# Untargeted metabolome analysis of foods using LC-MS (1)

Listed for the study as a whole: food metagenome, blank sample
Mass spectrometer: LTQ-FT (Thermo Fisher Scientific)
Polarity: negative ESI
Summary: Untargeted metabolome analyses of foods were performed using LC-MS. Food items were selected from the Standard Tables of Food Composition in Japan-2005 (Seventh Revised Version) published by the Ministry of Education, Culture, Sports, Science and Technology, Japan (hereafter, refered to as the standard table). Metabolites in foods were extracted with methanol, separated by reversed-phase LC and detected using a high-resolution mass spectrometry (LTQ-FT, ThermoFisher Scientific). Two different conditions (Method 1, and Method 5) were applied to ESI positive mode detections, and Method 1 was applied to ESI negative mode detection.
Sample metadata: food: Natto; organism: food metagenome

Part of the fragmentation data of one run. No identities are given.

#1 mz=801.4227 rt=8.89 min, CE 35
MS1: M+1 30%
|m/z|I(rel)|
|---:|---:|
|329.3344|10.6|
|359.2657|5.0|
|386.2731|3.9|
|497.4317|12.1|
|526.3654|3.9|
|527.4267|9.2|
|586.5405|7.7|
|625.4727|17.8|
|637.5403|4.3|
|655.3755|19.7|
|726.5875|3.5|
|741.6367|6.1|
|753.4078|8.6|
|754.5349|4.4|
|759.5602|5.4|
|765.4771|6.2|
|766.4749|3.9|
|771.5434|26.3|
|783.4456|100.0|
|784.4777|7.7|

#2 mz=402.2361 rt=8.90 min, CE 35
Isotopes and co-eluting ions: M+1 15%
|m/z|I(rel)|
|---:|---:|
|127.8962|11.5|
|145.1077|8.8|
|238.2146|21.5|
|255.1913|19.4|
|256.1790|58.3|
|273.3154|14.3|
|301.3107|3.0|
|358.3790|30.9|
|384.2859|100.0|

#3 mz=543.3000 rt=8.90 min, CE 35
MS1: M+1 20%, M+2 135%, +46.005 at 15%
|m/z|I(rel)|
|---:|---:|
|224.1946|4.9|
|249.2163|3.8|
|266.2397|37.5|
|273.2110|3.5|
|283.2869|3.8|
|353.3513|8.6|
|355.2662|28.5|
|367.2902|3.2|
|374.3032|3.3|
|396.8165|4.0|
|397.4257|9.1|
|438.2938|5.3|
|457.5068|3.0|
|483.4208|6.8|
|495.3839|16.2|
|498.3750|89.5|
|499.3975|35.6|
|501.3917|23.7|
|508.4356|5.4|
|513.3066|76.3|
|525.3348|48.3|
|526.3606|100.0|

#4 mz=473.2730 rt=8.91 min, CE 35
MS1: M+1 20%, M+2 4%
|m/z|I(rel)|
|---:|---:|
|212.1348|5.5|
|216.1146|8.7|
|238.1180|23.1|
|256.2321|95.1|
|273.3135|3.2|
|309.2965|3.7|
|327.3239|15.6|
|344.3623|3.4|
|429.4213|18.6|
|443.4002|4.0|
|455.3370|100.0|
|456.2590|4.3|

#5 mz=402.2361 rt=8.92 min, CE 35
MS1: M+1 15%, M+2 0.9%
|m/z|I(rel)|
|---:|---:|
|128.0145|11.3|
|145.1546|6.2|
|238.0699|23.4|
|255.2906|7.1|
|256.2583|63.5|
|273.2588|16.9|
|358.3237|32.4|
|360.4328|3.1|
|384.3038|100.0|
|385.3269|3.3|

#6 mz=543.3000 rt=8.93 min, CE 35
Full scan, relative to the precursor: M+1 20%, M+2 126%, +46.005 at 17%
|m/z|I(rel)|
|---:|---:|
|224.1662|3.3|
|249.2697|5.3|
|266.2604|30.9|
|273.0900|4.2|
|283.2510|5.2|
|353.2672|4.6|
|355.3068|38.1|
|380.1070|10.1|
|397.3477|15.9|
|438.3112|4.7|
|457.4062|3.5|
|483.1976|15.2|
|495.2473|18.8|
|497.3901|3.7|
|498.3965|77.6|
|499.4089|31.9|
|501.3876|27.2|
|508.3644|4.1|
|513.3176|79.5|
|525.3666|52.9|
|526.3472|100.0|
|528.6745|3.2|

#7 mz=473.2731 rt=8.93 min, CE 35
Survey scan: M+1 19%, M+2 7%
|m/z|I(rel)|
|---:|---:|
|212.1179|9.7|
|216.1623|10.9|
|238.2225|23.9|
|256.2242|99.9|
|273.2337|3.4|
|327.3049|17.6|
|429.2527|25.7|
|455.3368|100.0|
|456.4582|6.6|

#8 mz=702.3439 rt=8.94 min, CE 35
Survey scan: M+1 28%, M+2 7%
|m/z|I(rel)|
|---:|---:|
|238.1873|3.1|
|299.1162|8.1|
|313.1963|3.4|
|410.1720|12.1|
|428.2607|10.1|
|441.3635|8.5|
|485.3915|3.3|
|573.4197|5.2|
|587.3746|13.3|
|640.4702|5.8|
|649.2991|3.2|
|658.4216|21.3|
|666.4228|6.0|
|667.4666|17.8|
|683.5075|11.5|
|684.3993|100.0|
|685.4402|46.0|

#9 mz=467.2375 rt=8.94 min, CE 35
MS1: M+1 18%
|m/z|I(rel)|
|---:|---:|
|144.9734|5.6|
|152.9813|9.5|
|154.0974|3.7|
|166.9296|3.7|
|184.1349|51.8|
|202.0705|7.7|
|203.1229|27.4|
|246.2135|4.2|
|247.1714|22.5|
|260.1740|3.1|
|263.1616|3.7|
|264.0823|11.6|
|277.2401|10.6|
|281.2050|6.4|
|282.2801|7.1|
|303.1854|30.9|
|304.2307|7.0|
|313.2899|23.5|
|321.1371|68.8|
|330.2604|3.1|
|352.3988|3.8|
|406.3509|3.4|
|423.3227|9.3|
|424.3239|6.4|
|436.2725|10.1|
|449.2824|100.0|
|450.3476|12.7|

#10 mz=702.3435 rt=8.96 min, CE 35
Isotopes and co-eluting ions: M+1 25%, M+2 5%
|m/z|I(rel)|
|---:|---:|
|224.1088|3.7|
|299.0792|7.3|
|410.1916|11.8|
|428.2141|12.4|
|441.3000|7.4|
|485.3752|4.7|
|573.3950|3.8|
|587.4487|14.0|
|640.4802|5.0|
|658.4662|20.4|
|666.3181|5.4|
|667.4902|13.8|
|683.6288|15.0|
|684.4256|100.0|
|685.3530|39.5|

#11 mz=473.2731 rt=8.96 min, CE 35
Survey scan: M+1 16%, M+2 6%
|m/z|I(rel)|
|---:|---:|
|212.1693|7.2|
|216.1578|8.7|
|238.2145|19.2|
|256.1383|71.2|
|273.1759|4.6|
|327.2410|14.8|
|344.3662|3.2|
|429.4071|19.0|
|443.3419|3.7|
|455.3085|100.0|
|456.4061|5.9|

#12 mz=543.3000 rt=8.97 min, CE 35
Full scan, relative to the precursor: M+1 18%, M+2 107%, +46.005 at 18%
|m/z|I(rel)|
|---:|---:|
|266.2499|28.6|
|283.2632|3.7|
|353.2906|7.6|
|355.3947|23.1|
|374.3630|3.6|
|397.3005|13.4|
|438.3080|4.4|
|483.4085|6.5|
|495.3337|11.1|
|497.4991|4.3|
|498.3843|100.0|
|499.3853|34.3|
|500.7338|4.4|
|501.3858|19.3|
|508.3903|4.8|
|513.3069|62.5|
|525.2708|57.5|
|526.3382|78.1|
